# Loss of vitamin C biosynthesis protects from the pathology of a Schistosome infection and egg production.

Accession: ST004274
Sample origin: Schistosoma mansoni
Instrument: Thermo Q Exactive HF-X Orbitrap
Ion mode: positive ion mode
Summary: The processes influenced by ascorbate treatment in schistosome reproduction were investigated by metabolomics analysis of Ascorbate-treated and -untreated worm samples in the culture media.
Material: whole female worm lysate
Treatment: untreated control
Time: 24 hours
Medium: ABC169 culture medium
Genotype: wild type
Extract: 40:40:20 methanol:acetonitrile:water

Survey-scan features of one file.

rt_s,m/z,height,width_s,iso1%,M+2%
66,568.456,2.8e6,7,-,-
66,369.182,2.8e6,5,-,-
66,155.106,2.7e6,15,-,-
66,135.116,2.7e6,8,-,-
66,713.421,2.5e6,6,38,-
66,460.149,2.5e6,7,-,-
66,644.492,2.3e6,10,55,-
66,191.179,2.3e6,3,-,-
66,135.080,2.3e6,7,-,-
66,227.200,2.2e6,5,-,-
66,409.161,2.2e6,5,-,-
66,253.179,2.2e6,6,-,-
66,255.195,2.1e6,5,-,-
66,101.059,2.1e6,6,-,-
66,251.163,2.0e6,10,-,-
66,133.101,2.0e6,12,-,-
66,237.111,2.0e6,5,-,-
66,106.073,1.9e6,7,-,-
66,83.085,1.8e6,5,-,-
66,127.075,1.8e6,12,-,-
66,541.427,1.8e6,5,-,-
66,111.044,1.7e6,8,-,-
66,582.472,1.7e6,9,-,-
66,165.127,1.6e6,14,-,-
66,484.383,1.6e6,9,-,-
66,688.518,1.6e6,7,-,-
66,621.395,1.5e6,10,-,-
66,886.630,1.4e6,12,-,-
66,265.106,1.4e6,11,-,-
66,400.304,1.4e6,7,-,-
66,106.065,1.3e6,17,-,-
66,237.148,1.3e6,11,-,-
66,225.184,1.3e6,7,-,-
66,408.367,1.2e6,9,-,-
66,159.116,1.2e6,9,-,-
66,177.127,1.1e6,12,-,-
66,297.242,1.1e6,11,-,-
66,356.279,1.1e6,10,-,-
66,143.106,9.9e5,15,-,-
66,179.143,9.7e5,6,-,-
66,269.210,9.4e5,8,-,-
66,196.096,9.0e5,6,-,-
67,399.250,2.8e6,8,-,-
67,197.117,2.7e6,7,-,-
67,308.279,2.6e6,9,-,-
67,197.153,2.4e6,8,-,-
67,620.436,2.4e6,5,-,-
67,363.309,2.3e6,7,-,-
67,440.357,2.2e6,7,-,-
67,210.112,2.2e6,10,-,-
67,332.206,2.2e6,11,-,-
67,119.085,2.2e6,10,-,-
67,288.180,2.1e6,8,-,-
67,250.190,2.1e6,10,-,-
67,258.169,2.0e6,6,-,-
67,213.148,2.0e6,12,-,-
67,286.200,2.0e6,9,-,-
67,452.393,2.0e6,10,-,-
67,179.106,1.9e6,9,-,-
67,385.163,1.9e6,6,-,-
67,149.132,1.9e6,8,-,-
67,576.409,1.9e6,9,-,-
67,628.498,1.9e6,8,-,-
67,113.096,1.9e6,14,-,-
67,379.304,1.8e6,10,-,-
67,882.598,1.8e6,9,-,-
67,151.148,1.8e6,6,-,-
67,532.383,1.8e6,10,-,-
67,393.285,1.8e6,9,-,-
67,199.132,1.8e6,8,-,-
67,139.075,1.7e6,11,-,-
67,854.567,1.7e6,9,86,-
67,223.169,1.7e6,10,-,-
67,167.143,1.6e6,10,-,-
67,444.331,1.6e6,9,-,-
67,884.615,1.6e6,6,-,-
67,183.101,1.6e6,15,-,-
67,183.137,1.6e6,11,-,-
67,237.184,1.5e6,11,-,-
67,318.190,1.5e6,5,-,-
67,716.552,1.4e6,11,-,-
67,267.171,1.4e6,8,-,-
67,137.132,1.4e6,9,-,-
67,708.488,1.4e6,5,-,-
67,129.091,1.4e6,12,-,-
67,296.294,1.3e6,9,-,-
67,488.357,1.3e6,11,-,-
67,344.206,1.3e6,10,-,-
67,554.461,1.3e6,6,-,-
67,528.409,1.2e6,5,-,-
67,634.451,1.2e6,6,-,-
67,376.305,1.2e6,7,-,-
67,193.122,1.2e6,15,-,-
67,271.153,1.2e6,9,-,-
67,311.221,1.0e6,7,-,-
67,87.044,1.0e6,7,-,-
67,227.127,1.0e6,8,-,-
67,377.191,9.3e5,7,-,-
67,533.342,7.4e5,10,-,-
68,396.331,2.7e6,8,-,-
